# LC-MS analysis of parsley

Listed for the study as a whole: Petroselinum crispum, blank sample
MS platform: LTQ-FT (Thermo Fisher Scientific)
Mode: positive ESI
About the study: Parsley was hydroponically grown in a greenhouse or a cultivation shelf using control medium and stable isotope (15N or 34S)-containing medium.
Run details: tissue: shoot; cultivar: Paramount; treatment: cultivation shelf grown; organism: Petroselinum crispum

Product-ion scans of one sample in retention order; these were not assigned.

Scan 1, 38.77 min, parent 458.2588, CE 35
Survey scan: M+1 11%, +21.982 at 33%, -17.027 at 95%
strong (>30%): 280.901 320.716 337.348 369.181 411.151 412.221 413.263 439.427 440.330
medium (5-30%): 251.125 258.252 259.164 277.107 280.095 288.197 294.971 306.258 310.912 329.033 338.867 383.048 391.301 394.199 395.488 410.033 414.327 441.109 448.540

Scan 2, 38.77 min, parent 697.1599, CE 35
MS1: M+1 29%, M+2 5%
strong (>30%): 449.394 450.355 522.329 535.131 536.249 536.992 567.263 655.430 666.269 675.701 680.518
medium (5-30%): 287.173 288.146 441.360 490.547 513.411 521.139 523.379 528.595 537.603 549.367 621.513 634.038 643.170 660.142 667.499 676.385 681.419

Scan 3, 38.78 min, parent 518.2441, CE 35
strong (>30%): 163.109 500.501
medium (5-30%): 207.085 321.237 338.906 356.279 369.125 474.437 501.338
weak (<5%): 355.225 371.358 385.873 434.380 436.759 473.750 482.254 509.446

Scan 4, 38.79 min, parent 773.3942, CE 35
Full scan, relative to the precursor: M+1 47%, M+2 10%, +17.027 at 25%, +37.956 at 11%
strong (>30%): 286.117 301.112 302.142 303.172
medium (5-30%): 228.989 230.157 258.151 269.238 270.918 755.382
weak (<5%): 259.009 268.201 272.145 273.043 287.086 288.170 597.082 611.139 657.357 723.618

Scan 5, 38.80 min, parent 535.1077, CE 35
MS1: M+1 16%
strong (>30%): 287.109
medium (5-30%): 449.107

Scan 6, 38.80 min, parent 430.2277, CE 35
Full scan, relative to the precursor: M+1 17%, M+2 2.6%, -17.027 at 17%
strong (>30%): 207.035 224.852 386.922
medium (5-30%): 149.135 165.018 183.010 189.169 280.986 281.886 368.871 386.286 413.222 414.211 415.258
weak (<5%): 137.110 161.079 163.064 250.972 251.852 269.072 280.235 343.213 367.728 385.447

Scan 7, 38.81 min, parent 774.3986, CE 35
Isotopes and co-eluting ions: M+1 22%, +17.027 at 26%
strong (>30%): 301.087 302.196 303.131
medium (5-30%): 257.971 272.309 280.157 286.142 287.112 304.174 383.259 417.221 539.613 551.948 612.420 627.311 675.261 699.169 707.511 712.262 723.666 730.412 743.360 756.263 758.388
weak (<5%): 531.379 562.811 626.406 691.386

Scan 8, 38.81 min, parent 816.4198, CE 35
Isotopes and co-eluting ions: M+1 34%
strong (>30%): 402.364 622.328 640.465 643.336 684.465 742.576 745.028 751.660 764.720 784.241 798.235 800.664 804.471 806.908 807.563
medium (5-30%): 435.391 442.663 470.227 478.410 491.204 501.579 553.309 631.166 636.439 664.491 695.607 741.578 791.600

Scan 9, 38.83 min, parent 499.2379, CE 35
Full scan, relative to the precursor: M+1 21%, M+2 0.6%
strong (>30%): 306.035 335.118 338.996 353.141 455.120 480.472 481.215
medium (5-30%): 143.155 161.033 163.076 177.194 193.100 193.998 277.005 289.095 307.097 319.086 321.136 322.965 336.737 337.388 352.016 377.106 412.367 438.445 445.466 484.166 487.765

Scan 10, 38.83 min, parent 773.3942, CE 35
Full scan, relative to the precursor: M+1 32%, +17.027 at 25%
strong (>30%): 286.052 301.128 302.143 303.095
medium (5-30%): 230.159 257.055 258.134 268.259 271.073 272.161 287.207 755.521
weak (<5%): 231.159 241.056 243.130 259.241 273.097 630.873 657.541 723.719 724.568

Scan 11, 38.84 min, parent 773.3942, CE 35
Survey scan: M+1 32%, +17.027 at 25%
strong (>30%): 301.203 302.253 303.192 304.233 756.401
medium (5-30%): 228.973 230.983 241.916 272.228 286.078 287.173 338.799 402.006 414.362 459.995 495.423 502.304 543.329 598.393 601.365 612.350 627.333 658.414 670.040 699.243 723.617 724.463 762.618

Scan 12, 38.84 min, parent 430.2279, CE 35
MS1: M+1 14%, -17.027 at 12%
strong (>30%): 207.060 224.948 386.927
medium (5-30%): 149.155 189.150 368.820 386.250
weak (<5%): 137.007 161.100 163.090 165.150 183.026 280.879 281.811 282.938 413.249 414.226 415.248
